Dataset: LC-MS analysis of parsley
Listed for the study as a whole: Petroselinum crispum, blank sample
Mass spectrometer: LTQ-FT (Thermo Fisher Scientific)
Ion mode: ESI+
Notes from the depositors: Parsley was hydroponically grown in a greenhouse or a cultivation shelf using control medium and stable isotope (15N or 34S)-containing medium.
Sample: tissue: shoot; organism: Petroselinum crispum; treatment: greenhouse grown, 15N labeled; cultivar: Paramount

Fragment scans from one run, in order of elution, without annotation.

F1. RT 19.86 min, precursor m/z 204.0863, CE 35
59.8940 63
114.0380 63
125.9869 46
138.0156 27
143.9756 27
145.0288 67
156.0551 29
167.9677 100
186.0454 77
187.0130 31

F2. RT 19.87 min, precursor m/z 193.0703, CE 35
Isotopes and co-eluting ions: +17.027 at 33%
121.0549 3
129.0111 7
146.8624 100
149.0598 5
156.8356 43
163.0713 6
164.9119 14
174.9461 50

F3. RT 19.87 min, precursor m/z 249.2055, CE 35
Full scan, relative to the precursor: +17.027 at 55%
101.0157 5
114.8606 31
116.9576 10
172.9125 100
174.9516 10
189.1218 4
193.2165 3
203.0728 5
220.9579 3
231.0947 37

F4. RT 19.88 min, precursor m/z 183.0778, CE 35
136.9732 3
138.0538 23
147.9633 5
166.0614 100

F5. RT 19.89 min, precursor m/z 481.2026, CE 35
146.9374 4
164.9270 17
182.9760 100

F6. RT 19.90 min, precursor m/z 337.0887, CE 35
190.9316 11
203.0095 16
263.2911 12
275.2599 13
276.9566 18
281.0865 16
291.0275 18
301.2173 18
309.0651 17
319.0684 100

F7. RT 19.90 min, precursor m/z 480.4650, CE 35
165.0000 6
174.1866 5
182.1001 100
183.0066 10
284.1579 11
329.1617 7
335.8816 5
369.0414 6
389.9579 10
462.9106 22

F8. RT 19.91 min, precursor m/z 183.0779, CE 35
137.0791 4
138.0442 23
147.9286 5
165.9459 100

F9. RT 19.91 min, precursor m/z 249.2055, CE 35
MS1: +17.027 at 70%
100.9415 11
114.9398 42
116.9775 14
122.8664 4
173.0166 100
175.0172 14
189.1266 5
203.0805 7
220.9921 6
231.0661 41

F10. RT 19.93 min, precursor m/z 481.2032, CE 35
165.0453 17
182.9529 100

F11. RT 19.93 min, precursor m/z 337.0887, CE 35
131.0944 12
178.8819 9
267.1099 9
272.9865 9
277.7874 12
291.1609 15
294.1003 10
301.2520 17
309.3275 11
318.9029 100

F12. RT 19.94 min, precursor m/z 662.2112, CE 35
259.0364 20
268.9288 12
287.0135 36
304.9973 41
323.0651 19
415.2119 17
451.0487 15
462.7910 11
478.8263 100
590.7851 15

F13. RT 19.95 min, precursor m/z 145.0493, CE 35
98.9313 26
126.9203 100

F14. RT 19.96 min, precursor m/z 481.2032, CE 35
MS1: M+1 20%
137.0419 3
165.0339 17
182.9866 100

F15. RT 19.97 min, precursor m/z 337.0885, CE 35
125.0642 24
130.9667 10
252.9379 9
265.0789 9
291.0286 22
301.1105 9
304.7827 10
309.3167 34
310.2883 9
318.9271 100

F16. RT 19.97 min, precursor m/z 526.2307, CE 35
164.8945 14
165.9923 28
183.0266 100
184.0253 89
317.3632 8
364.0172 12
368.1619 7
427.9373 7
481.0711 9
508.3397 14

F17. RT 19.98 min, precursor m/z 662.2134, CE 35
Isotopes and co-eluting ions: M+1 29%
259.1847 13
287.0202 49
305.1223 47
322.9308 41
414.9432 15
433.1464 16
450.7772 16
479.0013 100
608.6793 20
626.0833 18

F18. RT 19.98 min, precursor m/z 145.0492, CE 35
98.9102 26
126.9373 100

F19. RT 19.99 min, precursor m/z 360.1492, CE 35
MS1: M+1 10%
179.8681 8
197.0636 5
198.0128 5
288.9775 19
306.8008 14
314.3905 6
324.3334 31
324.9723 69
341.4066 100
343.1162 39

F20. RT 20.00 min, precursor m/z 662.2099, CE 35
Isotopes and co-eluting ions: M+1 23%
259.0740 14
269.0638 20
286.9000 60
305.0982 72
322.6651 44
414.9611 11
451.2094 13
478.7552 100
590.8814 9
608.2964 14

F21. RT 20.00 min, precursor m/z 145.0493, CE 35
98.9938 26
126.9181 100

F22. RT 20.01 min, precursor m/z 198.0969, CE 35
68.9791 40
80.9371 38
82.8830 92
93.0168 34
94.9552 50
96.9803 100
107.0231 46
111.0100 38
120.9421 46
179.9506 70

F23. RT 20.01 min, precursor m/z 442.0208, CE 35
274.0903 28
276.2126 28
284.1427 48
294.2218 42
344.1020 41
368.0534 65
378.0015 36
395.9419 82
423.9016 100
425.2527 75

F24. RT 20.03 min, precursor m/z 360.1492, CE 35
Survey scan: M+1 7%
144.9719 3
162.8034 7
197.9416 14
276.7729 5
289.0051 20
316.2658 4
324.3751 39
325.0151 96
341.3787 100
343.1355 44

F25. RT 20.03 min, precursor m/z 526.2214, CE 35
165.1606 11
166.0081 14
183.0498 100
183.8525 32
266.9432 6
349.8981 6
351.8720 6
435.7991 7
509.2045 12
510.4330 7

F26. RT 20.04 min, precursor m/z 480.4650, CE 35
164.8411 18
182.0210 100
184.1193 22
304.3254 7
334.3789 6
382.0854 10
421.0966 7
439.5269 7
462.1614 28
463.1952 15

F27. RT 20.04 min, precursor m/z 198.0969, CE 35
80.9895 42
82.9865 96
92.9820 45
95.0201 49
97.0481 100
99.9937 32
106.9751 63
111.0483 38
121.0314 56
179.9780 76

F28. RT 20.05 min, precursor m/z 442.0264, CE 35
133.0802 37
221.2823 26
255.2592 26
315.1490 50
322.3609 35
367.3390 34
367.9731 64
397.2932 33
423.2072 80
424.2517 100

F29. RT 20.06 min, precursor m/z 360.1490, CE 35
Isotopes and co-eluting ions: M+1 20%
145.1276 6
163.0770 4
180.1365 5
258.9336 7
288.9506 15
307.1140 6
315.3465 7
324.6671 100
341.3710 75
343.1674 21

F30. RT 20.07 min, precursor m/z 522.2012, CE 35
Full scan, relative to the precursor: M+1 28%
255.0146 5
285.9305 5
313.2431 8
325.0974 100
334.8851 5
466.2499 5
486.8740 10
502.8576 12
504.2608 69
505.2808 27

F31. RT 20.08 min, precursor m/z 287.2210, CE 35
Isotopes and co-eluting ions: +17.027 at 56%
124.9453 100
174.9688 4
203.0753 13
222.8936 8
225.0128 7
241.0714 5
245.1585 4
251.0466 7
259.2042 5
269.2579 24

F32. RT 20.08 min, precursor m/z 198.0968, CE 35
68.9257 49
80.9751 33
83.0074 100
93.0266 37
94.9745 50
96.9583 81
107.0411 38
120.9881 43
163.0064 29
180.0378 51

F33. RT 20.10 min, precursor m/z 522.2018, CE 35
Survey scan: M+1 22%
241.0858 5
325.1472 50
341.9881 19
342.8000 100
486.9103 8
500.3245 8
502.9717 18
504.1890 27
504.8243 20
505.4831 14

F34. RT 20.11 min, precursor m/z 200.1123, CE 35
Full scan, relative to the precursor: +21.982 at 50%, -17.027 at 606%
83.0581 7
87.8614 6
97.0067 6
98.0289 6
158.0016 5
158.8401 17
163.8864 6
172.1710 13
181.9324 29
183.0579 100

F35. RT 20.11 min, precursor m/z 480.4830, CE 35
147.0195 21
149.9065 24
164.9697 52
182.1357 100
183.1410 30
183.9843 29
243.2214 22
285.3228 26
299.0378 23
463.3954 51

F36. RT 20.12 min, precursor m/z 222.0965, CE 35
122.9654 8
136.8803 5
151.9799 100
163.1288 10
178.0623 5
180.9211 31
186.8132 26
194.0844 7
204.0531 45
204.9562 18

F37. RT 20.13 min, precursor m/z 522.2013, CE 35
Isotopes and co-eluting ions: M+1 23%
163.0850 5
282.9896 6
284.3552 7
324.9411 100
342.0961 34
342.8348 73
479.8909 5
503.6534 21
504.5213 14
505.2980 6

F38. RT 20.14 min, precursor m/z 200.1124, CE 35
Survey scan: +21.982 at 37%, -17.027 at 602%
87.9897 7
96.0115 7
97.9688 7
153.9127 12
158.0998 8
158.9371 55
172.0783 7
176.8943 8
182.1201 67
183.0879 100

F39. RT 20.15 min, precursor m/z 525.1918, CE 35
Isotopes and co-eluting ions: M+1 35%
164.9778 15
182.9718 100
362.8071 5

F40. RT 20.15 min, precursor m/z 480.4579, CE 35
182.0791 79
183.1546 81
305.8559 67
405.9418 56
419.4633 67
433.8452 100
435.4102 42
438.1424 59
461.8521 67
462.9423 61

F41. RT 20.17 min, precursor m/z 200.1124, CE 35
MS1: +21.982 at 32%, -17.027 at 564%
81.9498 5
112.0655 6
128.0725 6
153.9121 9
158.0910 7
158.9144 22
170.1833 6
172.0186 7
182.0336 47
182.9725 100

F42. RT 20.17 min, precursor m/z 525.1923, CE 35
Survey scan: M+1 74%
165.0222 17
183.0226 100
507.1998 7

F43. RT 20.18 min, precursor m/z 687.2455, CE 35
259.1643 4
288.8979 13
324.3656 10
325.0248 21
334.3900 3
344.8718 10
504.8513 3
524.8690 100
589.2105 5
668.9695 4

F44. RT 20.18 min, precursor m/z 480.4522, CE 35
182.0216 82
183.1503 87
184.0165 100
297.9735 31
300.0920 34
303.7325 30
376.2064 46
435.4006 32
462.4216 30
463.1790 42

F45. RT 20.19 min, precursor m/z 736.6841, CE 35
305.2672 100
369.4327 89
555.8384 64
559.0657 94
559.8744 63
620.3966 79

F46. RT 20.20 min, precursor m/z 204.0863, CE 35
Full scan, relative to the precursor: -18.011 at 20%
95.8823 17
113.9168 55
126.0029 45
144.0149 24
144.9924 58
156.0612 28
162.9725 25
168.0241 100
185.9430 61
187.0441 22

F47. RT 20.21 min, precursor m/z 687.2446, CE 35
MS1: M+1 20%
258.9063 5
288.8663 5
324.1971 7
325.0643 83
341.0127 6
345.1588 7
506.8242 5
524.9246 100
525.5284 7
642.5931 6

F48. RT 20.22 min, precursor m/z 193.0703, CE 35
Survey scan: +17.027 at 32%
129.0563 6
134.8457 4
137.1236 6
146.8357 100
149.1085 4
151.0639 5
156.9378 45
163.0358 4
164.9825 15
175.0242 52

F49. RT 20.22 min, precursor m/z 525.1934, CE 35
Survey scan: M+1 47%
164.9567 20
183.0209 100

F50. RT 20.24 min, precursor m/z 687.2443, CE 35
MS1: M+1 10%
325.1120 86
342.8718 13
345.1501 20
357.0602 9
496.9910 10
505.0577 13
516.4005 7
524.3846 7
525.1219 100
589.1577 12

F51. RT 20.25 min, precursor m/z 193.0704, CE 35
128.9426 6
132.9352 4
135.0754 6
137.0639 4
146.9260 100
149.0850 5
156.9663 62
163.0811 5
165.1545 13
175.0041 63

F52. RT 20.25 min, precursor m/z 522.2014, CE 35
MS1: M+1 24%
183.1295 60
285.1792 21
325.0095 58
325.9736 52
341.2452 21
343.0242 100
343.8880 32
419.2160 18
505.1442 33
505.8719 18

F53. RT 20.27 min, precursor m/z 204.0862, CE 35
59.9664 67
95.9430 22
113.8950 50
125.9718 52
145.0095 50
156.0847 25
163.0265 22
168.0221 100
186.0012 76
187.0803 26

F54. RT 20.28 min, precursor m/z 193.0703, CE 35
119.0013 5
128.9902 10
136.9641 5
139.0543 5
146.8687 100
149.0287 8
151.0604 6
156.8938 44
164.9197 21
174.9453 59

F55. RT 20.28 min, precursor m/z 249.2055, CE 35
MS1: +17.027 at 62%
100.9231 8
116.9823 15
149.0652 3
173.0409 100
174.9624 10
189.0990 4
203.0216 8
205.2093 4
213.0677 3
231.0491 38

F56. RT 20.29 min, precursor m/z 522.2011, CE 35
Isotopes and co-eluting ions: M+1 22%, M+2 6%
183.1455 24
313.0318 29
325.3537 45
326.1542 47
418.7689 24
462.7951 25
493.1758 26
504.2752 36
505.1545 100
506.3795 29

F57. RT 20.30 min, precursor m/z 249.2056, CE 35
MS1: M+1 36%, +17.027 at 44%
100.8749 4
115.0128 39
117.0065 17
173.1202 100
174.9963 9
188.9898 6
202.9975 8
205.0658 5
221.0595 7
231.0758 52

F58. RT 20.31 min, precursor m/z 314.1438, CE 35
99.0415 16
116.8786 100
184.0504 4
261.0784 4
269.2796 7
271.0550 8
272.9002 4
286.2833 14
296.3567 55
297.0965 6

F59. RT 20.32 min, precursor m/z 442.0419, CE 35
321.9775 26
325.1677 25
352.0238 32
377.2243 16
382.4493 21
383.2594 36
395.3072 43
396.0866 61
410.1507 12
423.6989 100

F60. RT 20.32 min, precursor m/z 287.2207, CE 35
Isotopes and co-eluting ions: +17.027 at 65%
123.9961 5
124.9790 100
187.0549 10
203.0520 28
222.9838 10
225.1327 18
240.8558 15
243.0822 6
269.1970 22
269.9018 7
